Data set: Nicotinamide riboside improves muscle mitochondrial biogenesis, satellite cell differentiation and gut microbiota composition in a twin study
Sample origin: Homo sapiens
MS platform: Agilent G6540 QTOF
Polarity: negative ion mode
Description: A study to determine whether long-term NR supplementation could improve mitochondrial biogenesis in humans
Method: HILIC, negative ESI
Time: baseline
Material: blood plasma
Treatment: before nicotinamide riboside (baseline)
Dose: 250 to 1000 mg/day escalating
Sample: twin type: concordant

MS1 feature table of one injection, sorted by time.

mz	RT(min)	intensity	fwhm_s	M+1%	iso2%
725.006	0.47	1.1e3	17	-	-
749.005	0.47	1.1e3	41	-	-
797.008	0.47	1.0e3	32	-	-
190.995	0.47	9.9e2	6	-	-
795.006	0.47	9.8e2	37	-	-
835.006	0.47	9.8e2	18	-	-
833.009	0.47	9.5e2	15	-	-
771.000	0.47	9.3e2	9	-	-
168.989	0.47	9.0e2	7	-	-
925.005	0.47	8.8e2	43	-	-
869.009	0.47	8.7e2	19	-	-
983.013	0.47	8.6e2	5	-	-
871.013	0.47	8.5e2	6	-	-
965.008	0.47	8.4e2	18	-	-
1049.017	0.47	8.2e2	18	-	-
885.007	0.47	8.2e2	5	-	-
961.009	0.47	8.1e2	26	-	-
955.013	0.47	8.1e2	13	-	-
883.017	0.47	8.1e2	15	-	-
680.998	0.48	1.2e3	10	-	-
687.003	0.48	1.1e3	29	-	-
889.008	0.48	1.1e3	9	-	-
460.996	0.48	1.1e3	10	-	-
757.006	0.48	1.1e3	21	-	-
787.006	0.48	1.1e3	34	-	-
767.004	0.48	1.1e3	37	-	-
715.006	0.48	1.1e3	19	-	-
844.998	0.48	1.0e3	16	-	-
733.004	0.48	1.0e3	11	-	-
877.007	0.48	1.0e3	37	-	-
761.001	0.48	9.9e2	26	-	-
801.009	0.48	9.6e2	26	-	-
911.008	0.48	9.5e2	8	-	-
919.004	0.48	9.2e2	16	-	-
817.004	0.48	8.9e2	43	-	-
873.007	0.48	8.9e2	43	-	-
905.009	0.48	8.6e2	37	-	-
883.003	0.48	7.6e2	12	-	-
897.010	0.49	1.1e3	9	-	-
781.012	0.49	1.1e3	5	-	-
250.996	0.49	1.1e3	6	-	-
739.005	0.49	1.1e3	20	-	-
717.001	0.49	1.0e3	49	-	-
977.009	0.49	9.0e2	7	-	-
843.007	0.49	9.0e2	25	-	-
813.006	0.49	8.7e2	9	-	-
927.011	0.49	8.6e2	19	-	-
857.004	0.49	8.5e2	16	-	-
935.009	0.49	7.7e2	23	-	-
360.992	0.50	1.2e3	10	-	-
617.005	0.50	1.1e3	11	-	-
428.992	0.50	1.1e3	10	-	-
933.005	0.50	8.0e2	15	-	-
839.002	0.50	7.9e2	4	-	-
362.996	0.51	1.0e3	17	-	-
256.990	0.51	8.6e2	4	-	-
823.005	0.51	8.5e2	21	-	-
913.004	0.51	7.8e2	11	-	-
779.004	0.52	1.1e3	34	-	-
917.007	0.52	8.0e2	29	-	-
789.011	0.53	8.8e2	15	-	-
921.009	0.53	8.5e2	23	-	-
837.011	0.53	7.9e2	6	-	-
689.004	0.54	9.5e2	29	-	-
288.993	0.54	8.5e2	4	-	-
818.999	0.54	7.9e2	9	-	-
893.011	0.55	8.9e2	47	-	-
416.991	0.55	8.4e2	4	-	-
845.011	0.55	7.4e2	10	-	-
573.003	0.56	9.3e2	4	-	-
853.013	0.56	8.4e2	33	-	-
635.007	0.56	8.1e2	4	-	-
879.003	0.56	7.9e2	17	-	-
589.004	0.56	7.9e2	4	-	-
1043.025	0.56	7.4e2	5	-	-
617.000	0.57	1.0e3	13	-	-
410.996	0.58	1.1e3	4	-	-
978.995	0.58	1.1e3	3	-	-
290.998	0.58	7.8e2	4	-	-
521.002	0.59	1.1e3	5	-	-
959.001	0.59	8.2e2	4	-	-
743.000	0.60	8.9e2	31	-	-
662.999	0.62	9.7e2	9	-	-
460.995	0.62	9.3e2	5	-	-
963.007	0.62	7.9e2	45	-	-
764.998	0.62	7.6e2	3	-	-
595.001	0.63	1.1e3	9	-	-
773.000	0.63	8.5e2	19	-	-
260.999	0.63	8.2e2	7	-	-
867.013	0.63	8.1e2	13	-	-
811.004	0.64	9.3e2	29	-	-
869.005	0.64	8.1e2	13	-	-
278.991	0.64	7.4e2	6	-	-
781.001	0.65	1.1e3	18	-	-
304.996	0.65	1.1e3	13	-	-
274.994	0.65	1.1e3	10	-	-
532.996	0.65	1.0e3	6	-	-
681.007	0.65	9.8e2	14	-	-
753.008	0.65	9.4e2	22	-	-
656.997	0.65	9.2e2	4	-	-
284.996	0.65	9.2e2	17	-	-
799.000	0.65	8.5e2	29	-	-
272.999	0.65	8.0e2	7	-	-
446.999	0.66	1.2e3	11	-	-
486.995	0.66	1.1e3	8	-	-
674.997	0.66	1.0e3	10	41	-
316.996	0.66	1.0e3	7	-	-
771.009	0.66	9.7e2	15	-	-
815.003	0.66	9.7e2	7	-	-
442.996	0.66	9.6e2	19	-	-
809.005	0.66	9.3e2	27	-	-
310.993	0.66	8.7e2	14	-	-
224.997	0.66	8.4e2	7	-	-
230.988	0.67	1.2e3	14	-	-
589.006	0.67	1.1e3	6	-	-
399.001	0.67	1.1e3	7	-	-
320.998	0.67	1.1e3	17	-	-
542.998	0.67	1.1e3	12	-	-
731.004	0.67	1.0e3	42	-	-
556.995	0.67	9.9e2	12	-	-
913.012	0.67	9.3e2	10	-	-
168.990	0.67	8.4e2	12	-	-
236.995	0.67	8.3e2	12	-	-
212.979	0.67	8.2e2	10	-	-
777.007	0.67	8.2e2	17	-	-
895.001	0.67	8.0e2	8	-	-
236.979	0.67	7.7e2	8	-	-
260.996	0.67	7.5e2	4	-	-
434.999	0.68	1.2e3	20	-	-
519.003	0.68	1.1e3	9	-	-
444.986	0.68	1.0e3	5	-	-
607.003	0.68	9.5e2	10	-	-
238.996	0.68	8.7e2	13	-	-
837.007	0.68	8.4e2	35	-	-
254.990	0.68	8.3e2	11	-	-
879.014	0.68	7.8e2	4	-	-
567.005	0.69	1.1e3	5	-	-
286.990	0.69	1.0e3	5	-	-
739.000	0.69	9.6e2	20	-	-
353.000	0.69	9.5e2	4	-	-
366.996	0.69	9.5e2	6	-	-
793.005	0.69	9.4e2	20	-	-
839.006	0.69	9.0e2	41	-	-
761.006	0.69	8.9e2	15	-	-
250.998	0.69	8.8e2	6	-	-
774.999	0.69	8.4e2	6	-	-
272.993	0.69	8.0e2	10	-	-
322.993	0.70	1.1e3	11	-	-
655.002	0.70	1.1e3	20	-	-
593.002	0.70	1.1e3	31	-	-
539.000	0.70	1.0e3	9	-	-
410.995	0.70	9.6e2	24	-	-
813.007	0.70	8.6e2	22	-	-
792.533	0.70	8.6e2	9	-	-
829.009	0.70	8.4e2	10	-	-
825.008	0.70	8.4e2	7	-	-
701.007	0.70	8.4e2	11	-	-
252.991	0.70	8.3e2	7	-	-
364.996	0.70	8.0e2	19	-	-
785.010	0.70	7.6e2	7	-	-
765.006	0.71	9.6e2	42	-	-
524.994	0.71	9.0e2	18	-	-
841.015	0.71	7.5e2	7	-	-
553.002	0.72	1.0e3	9	-	-
248.998	0.72	9.8e2	10	-	-
773.014	0.72	8.2e2	4	-	-
879.003	0.72	8.0e2	9	-	-
702.998	0.73	9.0e2	16	-	-
738.507	0.73	8.7e2	2	-	-
600.997	0.74	9.4e2	7	-	-
751.002	0.74	9.0e2	14	-	-
627.005	0.74	9.0e2	8	-	-
344.982	0.75	1.2e3	6	-	-
725.000	0.75	9.6e2	12	-	-
536.995	0.75	9.6e2	7	-	-
352.989	0.75	9.1e2	4	-	-
799.013	0.75	7.6e2	8	-	-
566.995	0.76	1.1e3	8	-	-
707.008	0.76	9.7e2	12	-	-
250.994	0.76	9.4e2	21	-	-
316.987	0.76	8.7e2	4	-	-
719.010	0.76	8.6e2	8	-	-
462.995	0.77	1.1e3	27	-	-
380.993	0.77	1.1e3	16	-	-
552.994	0.77	1.1e3	9	-	-
595.001	0.77	1.0e3	9	-	-
306.999	0.78	9.8e2	7	-	-
568.997	0.78	8.3e2	7	-	-
583.001	0.79	1.1e3	10	-	-
682.993	0.79	1.1e3	4	-	-
543.003	0.79	9.2e2	4	-	-
700.997	0.79	8.7e2	18	-	-
302.991	0.79	8.2e2	7	-	-
849.005	0.79	7.7e2	17	-	-
318.984	0.80	1.2e3	5	-	-
500.992	0.80	1.1e3	7	-	-
278.989	0.80	9.3e2	15	-	-
254.989	0.80	8.0e2	9	-	-
240.993	0.80	7.8e2	11	-	-
551.001	0.81	1.1e3	4	-	-
328.991	0.81	8.6e2	5	-	-
538.994	0.81	7.6e2	10	-	-
823.019	0.81	7.5e2	7	-	-
619.004	0.83	1.0e3	15	-	-
887.006	0.83	7.8e2	30	-	-
503.005	0.83	7.4e2	6	-	-
857.009	0.84	8.4e2	31	-	-
399.002	0.85	1.1e3	5	-	-
723.008	0.85	8.7e2	20	-	-
344.991	0.85	8.6e2	11	-	-
625.006	0.85	8.1e2	11	-	-
756.998	0.85	7.9e2	10	-	-
342.997	0.86	8.3e2	4	-	-
352.989	0.86	8.3e2	6	-	-
813.011	0.86	8.0e2	5	-	-
236.981	0.87	9.0e2	11	-	-
676.998	0.87	8.6e2	10	-	-
656.997	0.87	8.5e2	11	-	-
655.004	0.87	8.4e2	4	-	-
715.008	0.87	8.0e2	9	-	-
336.995	0.88	1.1e3	8	-	-
421.000	0.88	7.8e2	4	-	-
574.994	0.88	7.6e2	6	-	-
485.000	0.89	9.2e2	6	-	-
412.998	0.89	9.0e2	9	-	-
843.017	0.89	7.9e2	10	-	-
385.169	0.90	9.5e2	2	-	-
545.002	0.90	9.3e2	7	-	-
412.993	0.90	8.5e2	6	-	-
594.995	0.91	1.1e3	11	-	-
466.993	0.91	9.6e2	10	-	-
698.997	0.91	8.6e2	7	-	-
533.003	0.91	8.5e2	4	-	-
598.999	0.92	1.1e3	18	-	-
549.006	0.92	1.1e3	2	-	-
471.002	0.93	9.6e2	13	-	-
601.005	0.93	8.9e2	6	-	-
645.006	0.93	8.6e2	7	-	-
743.001	0.94	8.7e2	11	-	-
502.995	0.94	8.3e2	9	-	-
823.007	0.94	8.3e2	10	-	-
787.013	0.94	7.5e2	5	-	-
467.003	0.95	9.6e2	4	-	-
815.552	0.95	8.2e2	5	-	-
913.003	0.95	8.1e2	15	-	-
644.997	0.96	7.8e2	6	-	-
366.995	0.97	8.8e2	6	-	-
256.986	0.97	7.6e2	9	-	-
983.000	0.98	9.3e2	7	-	-
709.008	0.98	8.7e2	20	-	-
750.540	0.98	8.0e2	3	-	-
470.994	0.99	1.1e3	13	-	-
678.994	0.99	7.9e2	5	-	-
250.994	1.00	1.0e3	33	-	-
633.007	1.01	8.8e2	14	-	-
535.000	1.02	1.1e3	19	-	-
542.998	1.02	1.1e3	34	-	-
713.007	1.02	1.1e3	38	-	-
364.994	1.02	1.1e3	4	-	-
588.999	1.02	1.0e3	53	-	-
552.998	1.02	1.0e3	33	-	-
748.567	1.02	1.0e3	6	-	-
745.003	1.02	9.8e2	34	-	-
570.995	1.02	9.7e2	12	-	-
727.005	1.02	9.5e2	37	-	-
330.995	1.02	9.3e2	7	-	-
741.011	1.02	8.1e2	5	-	-
784.998	1.02	8.0e2	26	-	-
813.016	1.02	7.7e2	7	-	-
565.003	1.03	1.2e3	27	-	-
761.007	1.03	1.2e3	7	-	-
543.001	1.03	1.1e3	5	-	-
366.999	1.03	1.1e3	13	-	-
262.994	1.03	1.1e3	13	-	-
414.995	1.03	1.1e3	9	-	-
561.002	1.03	1.1e3	9	-	-
675.004	1.03	1.1e3	15	-	-
706.999	1.03	1.1e3	18	-	-
697.003	1.03	1.1e3	17	-	-
248.997	1.03	1.1e3	8	-	-
667.001	1.03	1.1e3	26	-	-
544.995	1.03	1.1e3	11	-	-
628.997	1.03	1.1e3	9	-	-
654.999	1.03	1.0e3	45	-	-
595.002	1.03	1.0e3	17	-	-
520.997	1.03	1.0e3	20	-	-
492.997	1.03	1.0e3	25	-	-
631.003	1.03	1.0e3	13	-	-
606.998	1.03	1.0e3	27	-	-
620.998	1.03	1.0e3	43	-	-
538.991	1.03	1.0e3	12	-	-
362.994	1.03	1.0e3	6	-	-
805.011	1.03	9.8e2	6	-	-
132.868	1.03	9.8e2	2	-	-
176.998	1.03	9.8e2	9	-	-
813.002	1.03	9.7e2	26	-	-
775.006	1.03	9.7e2	30	-	-
537.000	1.03	9.6e2	13	-	-
750.999	1.03	9.6e2	6	-	-
841.007	1.03	9.6e2	25	-	-
288.998	1.03	9.5e2	12	-	-
729.001	1.03	9.4e2	14	-	-
312.995	1.03	9.4e2	8	-	-
190.995	1.03	9.4e2	3	-	-
719.002	1.03	9.2e2	18	-	-
645.009	1.03	9.2e2	4	-	-
280.984	1.03	9.2e2	16	-	-
803.006	1.03	9.1e2	9	-	-
795.001	1.03	9.0e2	26	-	-
933.011	1.03	8.9e2	34	-	-
847.005	1.03	8.9e2	26	-	-
281.002	1.03	8.9e2	9	-	-
737.009	1.03	8.8e2	16	-	-
609.002	1.03	8.8e2	14	-	-
684.997	1.03	8.8e2	24	-	-
831.002	1.03	8.8e2	33	-	-
789.005	1.03	8.4e2	9	-	-
1033.992	1.03	8.2e2	34	-	-
819.008	1.03	7.9e2	21	-	-
881.010	1.03	7.8e2	21	-	-
717.516	1.03	7.8e2	3	-	-
825.010	1.03	7.7e2	19	-	-
905.007	1.03	7.5e2	29	-	-
853.008	1.03	7.4e2	6	-	-
486.998	1.04	1.1e3	51	-	-
336.990	1.04	1.1e3	9	-	-
689.000	1.04	1.1e3	31	-	-
741.006	1.04	1.1e3	31	-	-
711.008	1.04	1.1e3	3	-	-
254.987	1.04	1.1e3	6	-	-
583.001	1.04	1.1e3	26	-	-
134.865	1.04	1.1e3	3	-	-
467.000	1.04	1.1e3	4	-	-
270.988	1.04	1.1e3	4	-	-
587.000	1.04	1.1e3	30	-	-
640.994	1.04	1.1e3	13	-	-
694.998	1.04	1.0e3	13	-	-
624.998	1.04	1.0e3	17	-	-
379.000	1.04	1.0e3	15	-	-
715.002	1.04	9.9e2	19	-	-
510.999	1.04	9.8e2	18	-	-
769.002	1.04	9.7e2	32	-	-
833.000	1.04	9.6e2	7	-	-
683.001	1.04	9.6e2	18	-	-
670.999	1.04	9.5e2	12	-	-
168.990	1.04	9.5e2	5	-	-
636.999	1.04	9.4e2	9	-	-
669.009	1.04	9.3e2	20	-	-
755.003	1.04	9.2e2	50	-	-
346.994	1.04	9.1e2	17	-	-
705.003	1.04	8.9e2	42	-	-
477.159	1.04	8.7e2	2	-	-
781.002	1.04	8.6e2	20	-	-
773.000	1.04	8.5e2	12	-	-
661.004	1.04	8.3e2	9	-	-
329.001	1.04	8.2e2	9	-	-
855.009	1.04	8.1e2	9	-	-
801.000	1.04	8.0e2	7	-	-
807.005	1.04	7.9e2	20	-	-
643.007	1.04	7.7e2	11	-	-
753.011	1.04	7.7e2	4	-	-
278.988	1.04	7.7e2	11	-	-
877.007	1.04	7.5e2	24	-	-
891.008	1.04	7.4e2	20	-	-
581.001	1.05	1.1e3	20	-	-
663.002	1.05	1.1e3	26	-	-
559.000	1.05	1.1e3	18	-	-
452.990	1.05	1.1e3	9	-	-
566.994	1.05	1.0e3	11	-	-
292.991	1.05	1.0e3	22	-	-
701.003	1.05	1.0e3	31	-	-
519.005	1.05	1.0e3	7	-	-
643.002	1.05	1.0e3	49	-	-
448.307	1.05	9.8e2	2	-	-
783.004	1.05	9.7e2	21	-	-
436.999	1.05	9.6e2	7	-	-
699.007	1.05	9.2e2	12	-	-
885.018	1.05	8.9e2	5	-	-
751.006	1.05	8.9e2	20	-	-
665.009	1.05	8.7e2	7	-	-
722.998	1.05	8.2e2	10	-	-
224.998	1.05	8.0e2	7	-	-
793.004	1.05	7.9e2	6	-	-
871.009	1.05	7.7e2	36	-	-
488.996	1.06	1.2e3	40	-	-
406.995	1.06	1.2e3	54	-	-
556.997	1.06	1.1e3	29	-	-
618.999	1.06	1.1e3	7	-	-
757.002	1.06	1.0e3	5	-	-
228.991	1.06	9.5e2	17	-	-
635.003	1.06	9.2e2	18	-	-
577.002	1.06	8.3e2	13	-	-
679.006	1.06	8.3e2	7	-	-
771.014	1.06	7.6e2	7	-	-
829.003	1.06	7.5e2	27	-	-
348.995	1.07	9.0e2	10	-	-
448.996	1.08	8.3e2	6	-	-
398.989	1.08	7.7e2	4	-	-
410.989	1.09	8.8e2	5	-	-
571.001	1.10	8.9e2	5	-	-
